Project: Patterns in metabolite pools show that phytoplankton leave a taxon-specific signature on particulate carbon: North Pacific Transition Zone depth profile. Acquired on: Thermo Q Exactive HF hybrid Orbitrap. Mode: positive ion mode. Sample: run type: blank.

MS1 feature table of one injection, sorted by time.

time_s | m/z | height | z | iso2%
1120 | 64.017 | 2.3e5 | - | -
1123 | 149.014 | 6.2e4 | - | -
1123 | 444.867 | 4.2e4 | - | -
1126 | 105.034 | 3.2e4 | - | -
1128 | 166.975 | 6.1e4 | - | -
1129 | 105.043 | 8.6e4 | - | -
1130 | 326.844 | 3.2e4 | - | -
1132 | 442.869 | 4.4e4 | - | -
1140 | 395.999 | 6.2e4 | - | -
1141 | 250.051 | 8.3e4 | - | -
1141 | 324.846 | 6.3e4 | - | -
1141 | 445.165 | 3.6e4 | - | -
1141 | 252.025 | 3.3e4 | - | -
1145 | 389.033 | 4.1e4 | - | -
1146 | 384.077 | 4.9e4 | - | -
1150 | 181.026 | 4.6e4 | - | -
1159 | 146.078 | 9.8e4 | - | -
1159 | 323.941 | 3.8e4 | - | -
1159 | 347.879 | 3.2e4 | - | -
1160 | 325.897 | 6.9e4 | - | -
1160 | 328.834 | 4.0e4 | - | -
1161 | 284.870 | 1.9e5 | - | -
1161 | 306.852 | 1.1e5 | - | -
1161 | 360.906 | 7.7e4 | - | -
1161 | 279.915 | 7.3e4 | - | -
1161 | 274.959 | 7.3e4 | - | -
1161 | 382.888 | 5.3e4 | - | -
1161 | 363.844 | 3.9e4 | - | -
1179 | 213.094 | 4.9e4 | - | -
1183 | 152.047 | 6.6e4 | - | -
1189 | 259.148 | 3.4e4 | - | -
1192 | 214.100 | 7.3e4 | - | -
1202 | 337.899 | 4.9e4 | - | -
1216 | 132.965 | 1.9e5 | - | -
1229 | 213.094 | 4.4e4 | - | -
1230 | 340.041 | 3.7e4 | - | -
1232 | 230.917 | 7.4e4 | - | -
1241 | 132.102 | 2.3e5 | - | -
1247 | 139.999 | 3.9e4 | - | -
1247 | 141.051 | 3.3e4 | - | -
1248 | 368.841 | 4.8e4 | - | -
1248 | 213.094 | 4.0e4 | - | -
1250 | 181.048 | 3.6e4 | - | -
1254 | 208.039 | 3.6e4 | - | -
1257 | 214.100 | 7.2e4 | - | -
1257 | 305.919 | 4.2e4 | - | -
1257 | 123.965 | 3.8e4 | - | -
1258 | 371.890 | 3.6e4 | - | -
1259 | 205.971 | 3.6e4 | - | -
1266 | 177.976 | 4.0e4 | - | -
1269 | 95.086 | 4.3e4 | - | -
1272 | 213.094 | 3.7e4 | - | -
1274 | 214.100 | 5.9e4 | - | -
1276 | 239.128 | 3.2e4 | - | -
1286 | 119.069 | 3.4e4 | - | -
1295 | 362.023 | 3.8e4 | - | -
1302 | 214.099 | 6.0e4 | - | -
1302 | 184.920 | 3.3e4 | - | -
1305 | 238.898 | 6.1e4 | - | -
1305 | 342.862 | 3.5e4 | - | -
1312 | 434.812 | 4.6e4 | - | -
1312 | 213.094 | 3.5e4 | - | -
1313 | 260.880 | 4.4e4 | - | -
1313 | 274.936 | 3.1e4 | - | -
1315 | 186.944 | 4.6e4 | - | -
1317 | 64.017 | 2.3e5 | - | -
1317 | 274.910 | 7.8e4 | - | -
1317 | 84.912 | 5.0e4 | - | -
1317 | 296.918 | 4.6e4 | - | -
1317 | 250.892 | 3.8e4 | - | -
